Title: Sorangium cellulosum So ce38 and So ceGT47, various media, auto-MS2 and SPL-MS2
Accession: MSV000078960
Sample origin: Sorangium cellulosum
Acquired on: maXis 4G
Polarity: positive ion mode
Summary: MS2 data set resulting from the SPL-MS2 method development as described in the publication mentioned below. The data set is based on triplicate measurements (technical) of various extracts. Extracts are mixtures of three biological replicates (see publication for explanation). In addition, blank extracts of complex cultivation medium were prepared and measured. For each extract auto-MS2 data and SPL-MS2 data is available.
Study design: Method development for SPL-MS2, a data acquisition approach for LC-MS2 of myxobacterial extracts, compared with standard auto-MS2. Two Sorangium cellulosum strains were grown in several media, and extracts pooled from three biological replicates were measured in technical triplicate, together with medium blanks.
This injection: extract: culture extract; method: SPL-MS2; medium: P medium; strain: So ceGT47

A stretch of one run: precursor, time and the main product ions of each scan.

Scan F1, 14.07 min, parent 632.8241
250.1259 1.00 | 251.1287 0.15 | 266.1203 0.19 | 278.1205 0.27 | 354.1878 0.15 | 372.1978 0.22 | 400.1926 0.12 | 442.2031 0.20 | 460.2132 0.19 | 560.3171 0.14 | 578.3280 0.58 | 579.3313 0.21 | 596.3388 0.71 | 597.3425 0.26

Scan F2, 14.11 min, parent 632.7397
250.1259 1.00 | 251.1284 0.16 | 266.1204 0.17 | 268.1353 0.12 | 278.1205 0.28 | 354.1874 0.16 | 372.1981 0.19 | 430.2030 0.12 | 460.2135 0.16 | 560.3172 0.15 | 578.3289 0.50 | 579.3314 0.19 | 596.3400 0.71 | 597.3420 0.30

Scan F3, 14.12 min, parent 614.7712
250.1257 1.00 | 251.1297 0.21 | 278.1204 0.28 | 354.1876 0.20 | 372.1972 0.31 | 402.2078 0.16 | 430.2043 0.16 | 460.2131 0.21 | 560.3171 0.23 | 578.3275 0.59 | 579.3325 0.26 | 596.3386 0.99 | 597.3416 0.40 | 598.3384 0.16

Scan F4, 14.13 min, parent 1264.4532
560.3177 0.03 | 578.3277 0.11 | 579.3325 0.05 | 596.3398 1.00 | 597.3421 0.38 | 598.3424 0.11 | 614.3497 0.63 | 615.3523 0.24 | 616.3514 0.08

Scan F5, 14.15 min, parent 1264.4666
250.1252 0.04 | 560.3162 0.04 | 578.3285 0.12 | 579.3317 0.04 | 596.3386 1.00 | 597.3418 0.43 | 598.3423 0.13 | 614.3495 0.66 | 615.3522 0.27 | 616.3505 0.08 | 632.3599 0.23 | 633.3642 0.08

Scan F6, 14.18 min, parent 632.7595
250.1256 1.00 | 251.1284 0.16 | 266.1203 0.23 | 278.1203 0.30 | 354.1874 0.23 | 372.1980 0.25 | 442.2024 0.13 | 460.2137 0.18 | 560.3171 0.19 | 578.3280 0.53 | 579.3308 0.21 | 596.3394 0.77 | 597.3416 0.28 | 614.3486 0.14

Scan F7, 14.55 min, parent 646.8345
250.1255 1.00 | 251.1288 0.17 | 266.1199 0.28 | 278.1209 0.17 | 368.2033 0.19 | 384.1983 0.20 | 386.2128 0.24 | 456.2191 0.18 | 474.2297 0.17 | 574.3329 0.28 | 592.3429 0.58 | 593.3478 0.28 | 610.3545 0.92 | 611.3571 0.34

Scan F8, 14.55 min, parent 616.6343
250.1258 0.93 | 251.1292 0.15 | 266.1205 0.15 | 268.1358 0.30 | 278.1205 0.19 | 296.1320 0.10 | 426.2088 0.39 | 427.2121 0.10 | 444.2194 1.00 | 445.2218 0.28 | 580.3436 0.24 | 581.3478 0.11 | 598.3547 0.62 | 599.3574 0.24

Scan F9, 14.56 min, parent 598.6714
250.1255 1.00 | 251.1281 0.17 | 268.1358 0.27 | 278.1212 0.18 | 358.1836 0.14 | 372.2004 0.16 | 426.2087 0.46 | 444.2193 0.93 | 445.2220 0.40 | 446.2170 0.11 | 562.3337 0.20 | 563.3351 0.10 | 580.3425 0.61 | 581.3447 0.17

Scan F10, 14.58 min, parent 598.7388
250.1257 0.89 | 251.1281 0.09 | 266.1208 0.09 | 268.1367 0.27 | 278.1209 0.16 | 296.1300 0.10 | 426.2078 0.34 | 427.2126 0.12 | 444.2190 1.00 | 445.2223 0.34 | 446.2182 0.11 | 562.3300 0.11 | 580.3429 0.41 | 581.3460 0.17

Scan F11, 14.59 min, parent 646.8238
250.1256 1.00 | 251.1291 0.20 | 266.1200 0.14 | 278.1204 0.15 | 368.2039 0.22 | 384.1975 0.14 | 386.2137 0.27 | 414.2092 0.16 | 474.2291 0.22 | 574.3328 0.20 | 592.3434 0.67 | 593.3477 0.25 | 610.3545 0.98 | 611.3580 0.34

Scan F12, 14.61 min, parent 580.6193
250.1266 1.00 | 251.1280 0.52 | 266.1226 0.59 | 296.1301 0.52 | 426.2086 0.51 | 444.2172 0.60 | 462.2282 0.51

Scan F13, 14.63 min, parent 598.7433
250.1259 0.81 | 251.1281 0.09 | 252.1211 0.10 | 266.1201 0.16 | 268.1358 0.23 | 278.1206 0.18 | 296.1306 0.09 | 372.1968 0.11 | 426.2094 0.33 | 444.2192 1.00 | 445.2236 0.25 | 562.3322 0.08 | 580.3432 0.32 | 581.3447 0.09

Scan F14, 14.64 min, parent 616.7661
250.1260 0.92 | 251.1288 0.15 | 266.1202 0.12 | 268.1361 0.28 | 278.1202 0.14 | 426.2086 0.35 | 427.2122 0.09 | 444.2201 1.00 | 445.2223 0.28 | 562.3339 0.12 | 580.3443 0.21 | 581.3474 0.09 | 598.3553 0.67 | 599.3574 0.28

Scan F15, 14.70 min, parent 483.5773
290.1498 0.04 | 313.2740 0.28 | 314.2797 0.07 | 325.2140 0.06 | 387.2134 1.00 | 388.2158 0.19 | 389.2167 0.06 | 410.1837 0.04 | 426.3051 0.03

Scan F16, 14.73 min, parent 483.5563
199.1501 0.04 | 214.1239 0.04 | 290.1482 0.07 | 291.1563 0.04 | 313.2730 0.25 | 314.2740 0.05 | 325.2108 0.08 | 369.1985 0.03 | 387.2136 1.00 | 388.2156 0.32 | 389.2192 0.05 | 421.3075 0.07

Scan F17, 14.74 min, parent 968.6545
336.3235 0.04 | 339.2880 0.08 | 365.6603 0.03 | 367.3204 1.00 | 368.2762 0.03 | 368.3240 0.26 | 369.3271 0.08 | 387.2130 0.05 | 483.3070 0.14 | 484.3119 0.08 | 508.3384 0.22 | 509.3415 0.09

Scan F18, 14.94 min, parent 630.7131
250.1253 1.00 | 251.1303 0.14 | 268.1361 0.33 | 278.1206 0.13 | 440.2247 0.50 | 441.2276 0.19 | 458.2347 0.98 | 459.2396 0.28 | 460.2350 0.14 | 576.3502 0.14 | 594.3613 0.32 | 595.3612 0.16 | 612.3700 0.91 | 613.3734 0.49

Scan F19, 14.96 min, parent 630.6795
250.1257 0.81 | 251.1278 0.17 | 266.1199 0.12 | 268.1361 0.28 | 278.1213 0.15 | 440.2233 0.40 | 441.2294 0.14 | 458.2348 0.84 | 459.2369 0.25 | 594.3569 0.27 | 595.3615 0.12 | 612.3704 1.00 | 613.3727 0.39 | 614.3718 0.18

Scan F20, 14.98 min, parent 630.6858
250.1260 0.86 | 251.1295 0.12 | 266.1201 0.17 | 268.1363 0.29 | 278.1214 0.12 | 296.1306 0.13 | 440.2248 0.45 | 458.2350 1.00 | 459.2377 0.30 | 460.2401 0.11 | 594.3587 0.25 | 612.3699 0.85 | 613.3725 0.47 | 614.3724 0.14

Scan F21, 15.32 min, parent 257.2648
256.2625 1.00 | 257.2668 0.31

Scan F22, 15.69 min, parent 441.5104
282.2793 0.17 | 379.2956 0.20 | 401.3055 0.19 | 419.3170 1.00 | 420.3140 0.39

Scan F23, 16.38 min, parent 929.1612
437.2668 0.08 | 446.2517 0.08 | 552.3301 0.08 | 568.3258 0.16 | 569.3266 0.11 | 570.3391 0.21 | 571.3445 0.10 | 586.3368 0.16 | 814.4867 0.10 | 892.5693 0.15 | 893.5715 0.12 | 910.5829 1.00 | 911.5867 0.55 | 912.5853 0.21

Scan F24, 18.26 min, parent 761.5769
184.0734 0.10 | 552.5109 0.13 | 553.5216 0.08 | 570.5217 0.72 | 571.5251 0.32 | 572.5350 0.11 | 588.5334 1.00 | 589.5370 0.32 | 590.5417 0.09 | 602.5126 0.09 | 602.5450 0.08 | 620.5236 0.11 | 621.5242 0.08 | 636.5328 0.20

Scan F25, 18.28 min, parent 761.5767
221.1891 0.11 | 283.2427 0.12 | 300.2673 0.09 | 318.2796 0.10 | 552.5140 0.14 | 570.5234 0.90 | 571.5262 0.54 | 572.5262 0.09 | 588.5334 1.00 | 589.5372 0.47 | 602.5099 0.16 | 620.5221 0.15 | 636.5289 0.32 | 761.5836 0.12

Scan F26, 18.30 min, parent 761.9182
184.0732 0.16 | 318.2793 0.11 | 552.5148 0.16 | 553.5135 0.09 | 570.5225 0.87 | 571.5245 0.35 | 572.5259 0.16 | 588.5323 1.00 | 589.5370 0.48 | 618.5030 0.09 | 620.5215 0.16 | 636.5291 0.19 | 637.5281 0.10 | 693.5328 0.11

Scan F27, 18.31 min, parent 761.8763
184.0735 0.08 | 318.2789 0.14 | 413.2641 0.08 | 552.5107 0.17 | 553.5154 0.09 | 570.5228 0.96 | 571.5280 0.33 | 588.5330 1.00 | 589.5380 0.46 | 590.5402 0.19 | 602.5485 0.09 | 620.5229 0.19 | 621.5292 0.10 | 636.5317 0.15

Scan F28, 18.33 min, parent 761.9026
221.1903 0.07 | 318.2800 0.06 | 340.0967 0.05 | 552.5124 0.14 | 553.5090 0.06 | 570.5226 0.85 | 571.5258 0.25 | 572.5269 0.06 | 588.5336 1.00 | 589.5380 0.54 | 590.5383 0.12 | 603.5195 0.07 | 620.5226 0.13 | 636.5292 0.08

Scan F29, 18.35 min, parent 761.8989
283.2421 0.10 | 300.2687 0.10 | 318.2778 0.10 | 338.3408 0.10 | 552.5139 0.21 | 570.5217 1.00 | 571.5258 0.46 | 584.5021 0.10 | 588.5330 0.96 | 589.5379 0.61 | 620.5234 0.13 | 621.5248 0.11 | 636.5300 0.15 | 637.5303 0.11

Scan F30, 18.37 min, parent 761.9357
318.2798 0.16 | 552.5118 0.12 | 570.5227 0.67 | 571.5266 0.36 | 572.5306 0.12 | 586.5097 0.12 | 588.5015 0.25 | 588.5334 1.00 | 589.4989 0.12 | 589.5372 0.43 | 590.5402 0.15 | 602.5130 0.10 | 620.5227 0.13 | 636.5314 0.18

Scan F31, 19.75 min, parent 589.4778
287.2708 0.06 | 304.2994 0.18 | 306.2806 0.05 | 320.2935 0.06 | 366.3394 0.05 | 521.4067 0.07 | 549.0419 0.06 | 561.5285 0.05 | 573.5303 0.08 | 585.5224 0.10 | 586.5235 0.52 | 587.4611 0.06 | 587.5255 0.12 | 589.4783 1.00

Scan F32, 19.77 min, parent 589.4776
270.2780 0.08 | 304.2977 0.23 | 305.3026 0.04 | 322.3084 0.07 | 337.2749 0.05 | 563.5309 0.04 | 565.4871 0.05 | 573.5369 0.04 | 579.5254 0.04 | 585.5189 0.06 | 586.5221 0.41 | 587.4617 0.06 | 587.5271 0.10 | 589.4771 1.00

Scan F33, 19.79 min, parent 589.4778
270.2799 0.06 | 304.2971 0.16 | 312.2627 0.05 | 320.2896 0.06 | 322.3097 0.04 | 559.5073 0.04 | 561.5309 0.04 | 579.5353 0.04 | 585.2281 0.05 | 586.5232 0.40 | 587.4608 0.08 | 587.5245 0.11 | 589.4779 1.00

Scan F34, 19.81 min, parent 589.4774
270.2791 0.09 | 304.2996 0.23 | 559.5048 0.06 | 561.5331 0.08 | 574.5551 0.06 | 580.5389 0.05 | 584.1291 0.06 | 585.5218 0.06 | 586.5251 0.42 | 587.4642 0.18 | 587.5255 0.15 | 589.4784 1.00

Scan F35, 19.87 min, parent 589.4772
304.2988 0.06 | 322.3124 0.06 | 549.3757 0.04 | 579.5306 0.04 | 586.5222 0.16 | 587.4639 0.12 | 589.4787 1.00

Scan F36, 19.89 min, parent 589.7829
304.2997 0.34 | 479.5450 0.43 | 491.3703 0.33 | 531.4700 0.31 | 586.5253 0.39 | 587.4628 1.00

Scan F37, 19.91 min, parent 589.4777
304.2970 0.07 | 507.4783 0.04 | 559.5319 0.04 | 586.5231 0.09 | 587.4598 0.11 | 589.4777 1.00

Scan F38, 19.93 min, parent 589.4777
304.2990 0.06 | 579.5334 0.04 | 586.5247 0.08 | 587.4636 0.11 | 587.5269 0.06 | 589.4788 1.00
